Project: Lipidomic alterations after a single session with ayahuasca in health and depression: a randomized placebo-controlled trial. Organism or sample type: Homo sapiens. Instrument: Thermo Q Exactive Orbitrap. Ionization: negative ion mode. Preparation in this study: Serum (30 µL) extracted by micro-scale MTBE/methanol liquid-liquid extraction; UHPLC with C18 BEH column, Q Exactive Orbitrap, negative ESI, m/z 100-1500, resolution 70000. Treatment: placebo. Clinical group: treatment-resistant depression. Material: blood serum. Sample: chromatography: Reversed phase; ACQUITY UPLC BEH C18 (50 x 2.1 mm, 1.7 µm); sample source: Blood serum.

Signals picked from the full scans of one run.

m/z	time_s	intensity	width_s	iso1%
376.8915	238	8.3e4	61	-
397.2444	239	3.0e5	6	26
419.2396	239	2.6e5	7	-
141.0113	239	2.6e5	26	-
495.2253	239	2.1e5	8	-
393.2680	239	1.9e5	7	-
270.8989	239	1.5e5	4	-
358.9514	239	8.4e4	9	-
136.9360	239	7.7e4	18	-
429.1984	239	2.0e5	7	-
353.2095	239	1.3e5	5	-
125.9000	239	1.3e5	12	-
315.2541	239	1.3e5	9	-
423.2604	239	1.2e5	8	-
502.2940	239	8.1e4	4	-
139.0230	239	7.7e4	7	-
234.9288	240	1.0e5	131	-
571.2112	240	9.6e4	9	-
401.2182	241	9.4e4	17	-
519.2795	241	8.3e4	31	-
323.2205	241	9.7e4	8	-
661.5263	241	9.1e4	8	-
201.0769	241	7.7e4	19	-
141.0118	242	2.5e5	15	-
375.1660	242	7.9e4	21	-
267.2331	243	1.7e5	15	-
283.1917	244	7.9e4	13	-
217.0905	244	1.1e5	20	-
146.9715	245	1.2e5	15	-
472.9169	245	8.2e4	4	-
572.8051	246	1.0e5	48	-
366.8860	247	3.0e5	125	27
141.0114	247	2.6e5	17	-
123.0564	247	7.7e4	12	-
127.9966	248	9.1e4	6	-
418.9130	248	7.6e4	49	-
279.9179	249	3.2e5	4	-
415.2337	249	7.9e4	21	-
600.3308	249	1.3e5	7	-
301.1658	251	7.7e4	48	-
125.9002	252	1.3e5	13	-
290.9060	254	9.8e4	121	-
146.9715	255	1.0e5	11	-
1045.7247	255	8.2e4	5	-
146.9600	255	1.0e5	6	-
357.1920	255	8.2e4	9	-
274.9623	255	7.7e4	30	-
217.1082	257	9.4e4	16	-
494.8281	258	8.4e4	20	-
358.9518	258	7.8e4	17	-
353.0137	259	3.0e5	21	24
125.9000	259	1.2e5	13	-
223.7984	259	1.2e5	15	-
141.0114	260	2.4e5	21	-
130.9922	260	1.7e5	52	-
241.1808	260	9.8e4	30	-
381.0326	260	9.6e4	19	-
278.0009	260	4.0e5	21	-
330.9561	260	1.3e5	20	-
145.0983	260	1.2e5	51	-
307.9931	261	3.3e5	18	-
328.9590	261	2.8e5	205	-
245.9971	261	1.4e5	16	-
237.9506	262	1.2e5	17	-
275.0264	262	1.0e5	40	-
520.2816	262	9.1e4	10	-
452.0723	263	8.8e4	7	-
221.8004	263	9.8e4	21	-
452.2785	264	4.5e5	6	21
141.0627	264	1.1e5	21	-
381.3373	264	7.7e4	8	-
331.2645	265	4.8e5	7	26
279.9184	265	3.1e5	3	-
140.9734	265	1.2e5	15	-
217.0898	265	1.0e5	10	-
366.2261	265	8.9e4	7	-
157.0506	265	8.9e4	28	-
521.2395	266	2.9e5	7	26
349.2362	266	1.5e5	7	-
327.2541	266	1.2e5	7	-
687.5422	266	2.0e5	5	56
188.0354	266	1.2e5	156	-
341.2697	266	1.2e5	7	-
419.2836	267	3.5e5	5	20
455.2140	267	2.8e5	5	-
449.2760	267	2.4e5	5	-
423.2605	267	2.1e5	5	-
379.2247	267	1.5e5	5	-
563.5043	267	1.2e5	3	-
603.2444	267	1.1e5	3	-
597.2256	267	9.5e4	7	-
332.8839	267	9.0e4	94	-
505.2642	267	8.8e4	5	-
175.0976	267	8.2e4	132	-
445.2553	268	3.0e5	7	39
471.2819	269	9.2e4	15	-
412.8739	269	9.0e4	22	-
146.9709	269	8.8e4	9	-
494.8282	270	9.1e4	8	-
228.0452	271	1.6e5	8	-
